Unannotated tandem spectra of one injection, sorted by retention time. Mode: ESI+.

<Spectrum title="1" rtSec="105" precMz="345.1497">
<mz>105.0331 106.0354 137.0633 162.0552 163.0745 164.0773 185.0796 225.0901 233.0639 254.0203 268.0724 277.0722 311.2237 317.1050</mz>
<intensity>58 5 5 6 100 20 18 6 5 6 5 5 5 5</intensity>
</Spectrum>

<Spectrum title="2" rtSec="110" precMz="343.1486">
<mz>99.0067 105.0328 106.0358 110.0314 139.0395 153.0893 163.0750 164.0769 171.0946 194.9771 227.1800 235.0714 302.1404 327.1987</mz>
<intensity>3 42 4 4 4 3 100 17 4 3 4 4 4 8</intensity>
</Spectrum>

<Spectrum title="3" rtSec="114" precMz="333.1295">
<mz>94.0400 105.0323 106.0374 107.0673 137.0586 149.0588 150.0613 167.0697 186.0781 195.0784 196.0501 263.0572 271.0919 331.0808</mz>
<intensity>6 18 7 7 38 100 12 9 7 7 6 7 7 7</intensity>
</Spectrum>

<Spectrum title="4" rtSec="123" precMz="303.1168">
<mz>105.0343 122.0360 137.0588 138.0632 141.9995 152.0586 159.0850 181.0650 183.0799 189.1334 197.0590 241.0866 273.1144 285.2821</mz>
<intensity>6 17 100 29 6 16 7 10 7 7 7 7 9 12</intensity>
</Spectrum>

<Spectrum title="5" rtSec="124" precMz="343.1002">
<mz>105.0333 106.0360 108.0219 163.0748 164.0800 171.0997 175.0382 187.1182 193.0521 246.0356 291.2033 301.0734 326.0905 327.2028</mz>
<intensity>44 9 6 100 21 11 6 6 12 6 6 6 9 12</intensity>
</Spectrum>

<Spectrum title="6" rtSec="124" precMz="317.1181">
<mz>104.0646 105.0337 135.0458 149.0600 150.0623 171.0976 172.1001 180.0368 184.0847 185.0780 194.0553 197.0822 227.0960 303.0602</mz>
<intensity>7 41 6 93 13 100 8 6 6 6 17 9 8 6</intensity>
</Spectrum>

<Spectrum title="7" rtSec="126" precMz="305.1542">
<mz>94.0402 122.0360 137.0597 138.0636 167.0691 181.0607 213.0916 241.0833 242.0911 253.0848 272.1020 273.1099 303.0829 305.1569</mz>
<intensity>7 22 100 16 7 7 7 6 5 7 6 6 6 73</intensity>
</Spectrum>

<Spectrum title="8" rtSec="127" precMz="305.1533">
<mz>94.0411 122.0364 135.0424 137.0593 138.0627 152.0599 166.0684 210.1004 241.0833 258.0861 273.1129 287.1363 303.1573 305.1561</mz>
<intensity>9 17 3 100 20 6 3 3 9 4 5 4 4 73</intensity>
</Spectrum>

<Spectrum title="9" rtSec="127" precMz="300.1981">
<mz>94.0403 122.0356 133.0846 137.0594 151.1497 152.0621 178.0337 241.0834 257.2438 271.0974 273.1106 275.2500 283.1789 285.2764</mz>
<intensity>21 19 8 100 6 6 6 8 16 7 6 12 14 7</intensity>
</Spectrum>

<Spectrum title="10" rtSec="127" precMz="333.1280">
<mz>105.0328 122.0375 123.0425 137.0584 138.0655 149.0589 150.0689 163.0781 167.0694 168.0780 187.1346 207.0397 272.0991 303.1191</mz>
<intensity>30 8 12 40 20 100 11 8 78 8 8 11 10 11</intensity>
</Spectrum>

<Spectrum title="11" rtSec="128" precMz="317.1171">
<mz>105.0335 132.0453 149.0588 150.0663 152.0456 171.0991 194.0562 197.0815 209.0796 227.0890 251.0856 263.0882 265.1443 281.0994</mz>
<intensity>30 10 89 18 12 100 13 28 29 17 13 17 11 21</intensity>
</Spectrum>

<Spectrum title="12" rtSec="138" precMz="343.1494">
<mz>105.0327 106.0355 155.0932 163.0755 164.0819 181.0453 196.0417 199.0764 207.0197 249.1076 325.0885 327.2090 336.6751 341.1562</mz>
<intensity>28 7 6 100 13 7 5 4 5 5 5 5 4 5</intensity>
</Spectrum>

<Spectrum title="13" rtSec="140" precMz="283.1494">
<mz>117.0382 129.0582 161.0924 163.0774 170.0867 181.0680 183.0993 259.0932 263.1701 265.2545 281.0968 281.1323 281.2044 283.1494</mz>
<intensity>8 8 12 15 8 8 8 9 8 11 11 27 8 100</intensity>
</Spectrum>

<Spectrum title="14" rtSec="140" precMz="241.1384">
<mz>110.0752 123.0799 132.1056 151.0446 151.1473 197.1283 207.1032 207.1351 221.9336 222.1884 225.1094 234.1153 239.1237 241.1403</mz>
<intensity>9 15 19 9 9 28 15 20 11 10 14 9 16 100</intensity>
</Spectrum>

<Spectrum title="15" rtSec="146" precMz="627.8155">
<mz>281.1437 283.1507 284.1602 297.1656 313.1549 325.1552 341.1991 365.1348 366.1307 367.1346 458.2257 557.2920 595.2753 627.8215</mz>
<intensity>15 85 20 14 16 12 14 42 22 15 13 13 15 100</intensity>
</Spectrum>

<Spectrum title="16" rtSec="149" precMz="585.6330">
<mz>124.0796 227.1240 228.1369 243.0852 255.1021 283.1509 315.1983 337.1040 339.1747 343.1004 365.1387 403.1331 556.6661 585.6345</mz>
<intensity>8 8 8 9 7 12 7 8 13 9 11 7 7 100</intensity>
</Spectrum>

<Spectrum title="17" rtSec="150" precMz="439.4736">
<mz>158.9697 159.1001 225.1051 251.1230 278.0461 279.1246 379.3175 385.9637 423.2020 431.5268 435.2269 435.7372 437.2335 439.4690</mz>
<intensity>6 7 7 9 6 6 6 6 6 6 7 7 100 13</intensity>
</Spectrum>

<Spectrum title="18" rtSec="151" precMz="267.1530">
<mz>158.1186 173.0612 187.0721 190.0368 205.0916 209.1236 213.1107 231.1229 235.0867 239.0662 249.1164 249.1453 265.1418 267.1554</mz>
<intensity>10 8 12 8 9 11 9 9 8 9 12 8 30 100</intensity>
</Spectrum>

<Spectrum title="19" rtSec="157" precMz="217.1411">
<mz>95.0858 111.0408 115.0542 125.0931 128.0616 131.1033 141.0681 157.0686 159.0762 171.0966 183.0959 189.0901 201.0857 217.1397</mz>
<intensity>28 23 33 32 23 23 27 27 28 17 33 72 35 100</intensity>
</Spectrum>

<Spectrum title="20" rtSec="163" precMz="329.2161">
<mz>105.0322 149.0591 203.0766 223.0751 226.0604 235.0742 237.0853 241.0875 253.0800 253.1127 277.1204 278.1266 327.2112 329.2178</mz>
<intensity>21 100 14 15 12 11 26 14 13 14 19 15 12 66</intensity>
</Spectrum>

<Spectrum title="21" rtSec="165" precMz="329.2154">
<mz>105.0327 107.0858 149.0584 167.0820 211.0712 217.1263 237.0931 250.1504 273.1055 287.1261 311.1255 327.0851 327.2098 329.2159</mz>
<intensity>32 12 100 10 10 11 10 11 10 17 15 14 13 37</intensity>
</Spectrum>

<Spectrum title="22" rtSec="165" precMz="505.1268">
<mz>121.0707 181.0468 192.1502 197.0144 227.0930 261.1018 265.1001 265.1396 267.1579 283.1547 288.0534 337.1934 341.1352 505.1296</mz>
<intensity>7 8 7 9 7 9 8 10 18 7 7 7 7 100</intensity>
</Spectrum>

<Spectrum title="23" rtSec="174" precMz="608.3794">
<mz>133.0294 133.0891 222.1231 265.1734 267.1562 268.1586 282.1285 325.2005 365.1415 366.1372 369.1715 591.3535 592.3758 608.3842</mz>
<intensity>5 6 5 6 100 17 5 5 19 14 7 18 9 26</intensity>
</Spectrum>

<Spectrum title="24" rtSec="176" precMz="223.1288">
<mz>107.0693 122.0570 141.9568 147.1146 151.0690 155.8045 159.9688 160.0744 163.1303 201.0798 207.1414 209.0958 214.1210 223.1306</mz>
<intensity>11 8 7 6 7 7 8 13 11 6 11 6 17 100</intensity>
</Spectrum>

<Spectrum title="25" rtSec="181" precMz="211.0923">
<mz>105.0331 107.0548 120.0228 120.0947 121.0634 125.9823 137.0963 151.1083 167.0688 177.0542 178.0620 191.0674 209.0782 211.0940</mz>
<intensity>15 9 8 8 17 9 13 21 34 22 11 18 21 100</intensity>
</Spectrum>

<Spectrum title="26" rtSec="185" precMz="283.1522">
<mz>99.0442 107.0481 108.0494 119.0860 129.0889 133.0644 147.0797 183.0998 187.1115 221.0813 221.1167 223.0990 281.1566 283.1504</mz>
<intensity>19 67 18 16 17 30 24 24 21 20 16 15 23 100</intensity>
</Spectrum>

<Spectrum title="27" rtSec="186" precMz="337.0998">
<mz>146.0866 148.0903 163.0740 183.1013 203.0001 213.0963 223.1671 246.1259 281.0407 303.1638 306.1307 317.1755 335.1798 337.1039</mz>
<intensity>4 5 7 4 4 5 4 4 5 7 4 8 25 100</intensity>
</Spectrum>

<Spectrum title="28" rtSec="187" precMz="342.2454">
<mz>91.0563 105.0325 106.0354 117.0930 123.0055 133.0833 163.0748 164.0774 177.0893 181.0474 211.0436 290.1783 308.1481 325.2170</mz>
<intensity>5 40 9 5 10 8 100 14 7 12 5 6 6 14</intensity>
</Spectrum>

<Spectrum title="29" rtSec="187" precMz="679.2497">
<mz>105.0708 137.0584 147.0450 151.0372 181.0529 313.0956 337.1020 338.1063 341.1867 365.1346 365.1996 366.1369 393.1813 613.2441</mz>
<intensity>8 7 11 7 11 7 38 18 8 100 7 20 7 7</intensity>
</Spectrum>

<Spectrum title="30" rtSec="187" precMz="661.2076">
<mz>105.0709 123.0805 151.0373 153.0573 181.0485 182.0503 301.1056 302.1102 319.1177 323.1778 325.0886 343.0980 344.1014 658.3497</mz>
<intensity>6 7 9 7 100 7 8 7 24 9 12 19 7 6</intensity>
</Spectrum>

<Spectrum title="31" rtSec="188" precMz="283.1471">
<mz>117.0725 118.0749 139.0406 153.0708 175.1143 182.0778 193.1213 200.0874 200.1408 225.0949 253.0862 254.0896 281.1294 283.1501</mz>
<intensity>11 6 7 7 7 9 9 8 6 6 25 15 7 100</intensity>
</Spectrum>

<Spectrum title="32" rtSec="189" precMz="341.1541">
<mz>105.0325 105.0703 115.0720 138.0986 153.0909 163.0749 164.0791 181.0477 233.1275 258.0859 303.1328 311.0936 339.1086 339.1782</mz>
<intensity>45 12 7 7 10 100 15 40 7 7 11 7 14 19</intensity>
</Spectrum>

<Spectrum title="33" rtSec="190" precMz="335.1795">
<mz>109.1011 145.0861 149.0582 150.0653 157.0652 166.0888 173.1259 181.0476 197.1343 211.0784 249.1012 299.1678 326.1431 335.1829</mz>
<intensity>10 9 26 32 10 13 9 10 9 10 10 10 12 100</intensity>
</Spectrum>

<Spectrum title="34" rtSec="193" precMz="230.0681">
<mz>105.0332 106.0359 145.0152 149.0592 150.0630 151.0632 163.0241 178.9989 197.0101 211.0962 212.0985 213.1004 215.0203 230.0687</mz>
<intensity>42 6 3 100 21 6 3 6 3 70 14 5 3 41</intensity>
</Spectrum>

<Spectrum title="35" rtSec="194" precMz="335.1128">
<mz>105.0354 109.1031 145.0241 149.0572 150.0619 197.0094 229.1197 230.0660 267.0533 285.0627 301.7049 313.0571 316.1706 333.1663</mz>
<intensity>42 26 27 100 67 25 26 96 37 35 27 37 37 26</intensity>
</Spectrum>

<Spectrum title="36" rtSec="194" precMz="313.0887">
<mz>105.0334 108.0208 121.0268 125.0980 149.0587 151.0389 157.0676 211.0755 241.0835 251.1014 279.1373 279.1974 295.0792 297.1426</mz>
<intensity>47 17 19 18 100 47 20 20 21 25 51 21 23 41</intensity>
</Spectrum>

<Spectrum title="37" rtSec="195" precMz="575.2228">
<mz>131.0874 141.0981 145.0528 156.0775 233.0809 243.1717 244.0002 337.1073 338.1063 359.0763 365.1345 366.1365 445.1495 544.0771</mz>
<intensity>8 8 8 8 12 8 9 10 11 8 100 50 9 10</intensity>
</Spectrum>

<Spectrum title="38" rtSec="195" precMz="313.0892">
<mz>105.0331 149.0589 151.0411 167.1434 171.0809 177.1248 248.0822 259.2048 267.1874 275.1959 293.1775 293.2109 311.1459 311.1884</mz>
<intensity>25 100 7 5 5 5 5 7 5 8 11 5 7 6</intensity>
</Spectrum>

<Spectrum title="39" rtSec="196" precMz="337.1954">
<mz>105.0321 107.0487 111.0806 135.1126 163.0689 203.0001 206.0366 236.1147 257.2603 280.1249 289.0933 318.0897 335.1840 337.1977</mz>
<intensity>8 8 8 8 8 8 9 8 9 8 8 9 17 100</intensity>
</Spectrum>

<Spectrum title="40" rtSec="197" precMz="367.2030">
<mz>167.0749 195.0987 209.1176 221.1126 233.1183 243.1020 251.1234 293.1373 309.1673 310.1768 348.1785 365.1351 365.1953 367.2071</mz>
<intensity>3 6 4 3 4 4 30 3 12 4 3 100 18 61</intensity>
</Spectrum>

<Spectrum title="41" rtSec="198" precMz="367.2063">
<mz>112.0866 161.0594 181.0812 183.0986 251.1237 252.1273 265.1367 293.1334 309.1638 310.1686 349.1979 365.1352 365.1939 367.2079</mz>
<intensity>2 4 2 3 15 4 3 6 10 3 3 100 16 49</intensity>
</Spectrum>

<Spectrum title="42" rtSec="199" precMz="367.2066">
<mz>193.0920 195.0951 203.1049 210.1002 251.1244 252.1292 293.1295 309.1660 313.1766 349.1968 365.1353 365.1895 365.2265 367.2082</mz>
<intensity>4 4 3 3 20 4 4 17 4 4 100 12 4 55</intensity>
</Spectrum>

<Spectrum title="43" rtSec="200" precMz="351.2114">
<mz>117.0682 163.1046 197.0614 217.0822 235.0928 253.0294 285.0143 294.1350 297.1912 330.0912 333.1996 349.1622 349.1947 351.2119</mz>
<intensity>5 4 5 5 17 5 5 6 6 5 5 9 20 100</intensity>
</Spectrum>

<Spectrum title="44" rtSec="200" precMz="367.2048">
<mz>142.0942 168.0753 195.0963 241.1053 243.0964 251.1237 252.1323 280.1696 291.1577 309.1679 349.2479 365.1346 365.1937 367.2075</mz>
<intensity>2 2 3 2 3 10 5 2 3 4 2 100 12 33</intensity>
</Spectrum>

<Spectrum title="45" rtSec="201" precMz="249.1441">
<mz>117.0896 119.0859 129.0264 155.0311 163.0791 177.0533 178.0918 190.0816 191.0583 192.0866 198.0676 209.0690 242.1187 249.1454</mz>
<intensity>6 9 6 7 6 7 6 7 7 6 6 7 6 100</intensity>
</Spectrum>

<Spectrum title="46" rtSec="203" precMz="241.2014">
<mz>96.9853 105.0333 123.0795 125.0580 125.0980 163.0752 183.1005 201.1109 209.1569 220.0875 223.1368 225.1503 239.1229 241.2013</mz>
<intensity>8 11 11 7 9 21 10 13 8 13 9 8 13 100</intensity>
</Spectrum>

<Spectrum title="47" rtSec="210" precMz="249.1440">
<mz>97.0002 99.0758 109.0263 113.0611 137.0934 155.1055 163.0690 170.8055 173.1284 205.1017 229.0714 247.0849 247.1360 249.1452</mz>
<intensity>7 6 7 6 6 6 6 6 6 8 11 15 7 100</intensity>
</Spectrum>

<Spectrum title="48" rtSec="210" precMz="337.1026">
<mz>108.0900 121.0640 151.1129 157.1001 250.1125 257.1349 265.1028 275.0603 277.1349 320.1746 321.1037 335.1410 335.1795 337.1043</mz>
<intensity>3 2 3 4 2 3 2 2 2 2 2 6 18 100</intensity>
</Spectrum>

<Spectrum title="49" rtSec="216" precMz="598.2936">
<mz>161.0922 173.1206 176.1129 184.0717 228.1457 249.1156 365.1371 375.1713 411.2486 441.1528 474.1259 595.3241 595.3553 598.2964</mz>
<intensity>10 10 10 64 13 9 10 12 10 11 10 11 11 100</intensity>
</Spectrum>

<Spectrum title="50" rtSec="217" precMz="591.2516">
<mz>177.0560 193.0845 245.1132 249.1057 249.1414 289.1778 324.1855 337.1042 338.1904 365.1324 365.1944 366.1370 437.9224 576.3594</mz>
<intensity>5 5 5 16 6 8 5 8 6 100 8 21 6 8</intensity>
</Spectrum>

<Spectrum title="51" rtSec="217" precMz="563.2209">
<mz>122.9570 133.0958 187.0691 234.0860 249.1087 249.1478 331.1744 337.1049 337.2011 338.1106 365.1348 419.1480 484.1654 509.3140</mz>
<intensity>11 9 9 11 18 17 11 100 19 28 10 18 10 11</intensity>
</Spectrum>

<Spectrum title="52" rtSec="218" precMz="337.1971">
<mz>105.0729 143.0674 149.0596 171.0991 181.0731 191.0711 206.0708 217.1201 225.1316 231.1312 275.0767 335.1832 335.2131 337.1963</mz>
<intensity>10 10 10 9 10 11 10 16 11 11 11 11 27 100</intensity>
</Spectrum>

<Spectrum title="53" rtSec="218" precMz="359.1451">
<mz>105.0341 107.0836 129.0783 163.0751 164.0795 165.0833 175.1116 181.0838 201.1151 271.1373 295.2201 307.1936 323.1816 327.1255</mz>
<intensity>29 6 4 100 12 5 4 6 5 5 4 5 6 5</intensity>
</Spectrum>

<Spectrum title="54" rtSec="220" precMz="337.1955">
<mz>91.0525 121.0640 121.1012 128.0774 179.0740 243.1748 263.1181 285.0880 317.2145 319.1579 321.1775 335.1780 335.2226 337.1973</mz>
<intensity>6 7 6 6 8 11 7 7 7 7 7 57 15 100</intensity>
</Spectrum>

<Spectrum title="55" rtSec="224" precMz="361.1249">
<mz>96.0185 105.0330 153.0897 163.0752 164.0792 165.0730 179.0688 221.2082 230.0926 265.1407 329.0978 330.1026 333.1276 334.1342</mz>
<intensity>6 74 9 100 31 9 8 6 8 8 20 6 8 9</intensity>
</Spectrum>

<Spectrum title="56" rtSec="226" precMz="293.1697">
<mz>127.1110 135.1189 151.1107 155.1058 183.1363 191.1042 207.1388 209.1164 211.1692 218.1232 275.2018 277.1825 291.1562 293.1714</mz>
<intensity>7 6 5 6 5 4 5 23 5 5 8 7 13 100</intensity>
</Spectrum>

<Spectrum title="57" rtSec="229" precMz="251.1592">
<mz>113.0569 127.1111 150.0468 155.1054 173.1330 191.1047 198.0929 217.1261 217.1671 227.0928 231.1101 232.1328 249.1478 251.1609</mz>
<intensity>10 15 8 14 10 10 9 9 9 9 10 11 23 100</intensity>
</Spectrum>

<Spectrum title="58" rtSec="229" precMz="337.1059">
<mz>109.1011 133.1028 155.1043 157.0179 164.0810 166.0990 184.0711 214.8762 223.1303 285.0579 329.1010 335.1823 335.2192 337.1032</mz>
<intensity>3 3 4 3 3 3 3 3 5 3 3 12 8 100</intensity>
</Spectrum>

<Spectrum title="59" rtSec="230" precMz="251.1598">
<mz>95.0858 105.0329 133.1785 151.0103 157.0993 177.0667 178.0495 204.0894 217.1584 233.1456 234.1699 249.1159 249.1448 251.1604</mz>
<intensity>2 2 2 2 2 2 2 2 2 2 2 2 15 100</intensity>
</Spectrum>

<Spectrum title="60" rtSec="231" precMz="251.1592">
<mz>144.0823 157.0876 165.0553 165.0936 183.1417 184.0360 208.1424 212.0702 213.0441 215.1269 232.0788 235.1718 249.1426 251.1608</mz>
<intensity>7 7 7 7 6 8 6 8 7 7 7 7 20 100</intensity>
</Spectrum>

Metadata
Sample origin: Homo sapiens
Mass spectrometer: maXis
Study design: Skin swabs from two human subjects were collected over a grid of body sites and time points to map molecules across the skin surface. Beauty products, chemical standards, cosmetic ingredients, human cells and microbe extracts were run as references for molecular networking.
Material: skin swab
Dataset: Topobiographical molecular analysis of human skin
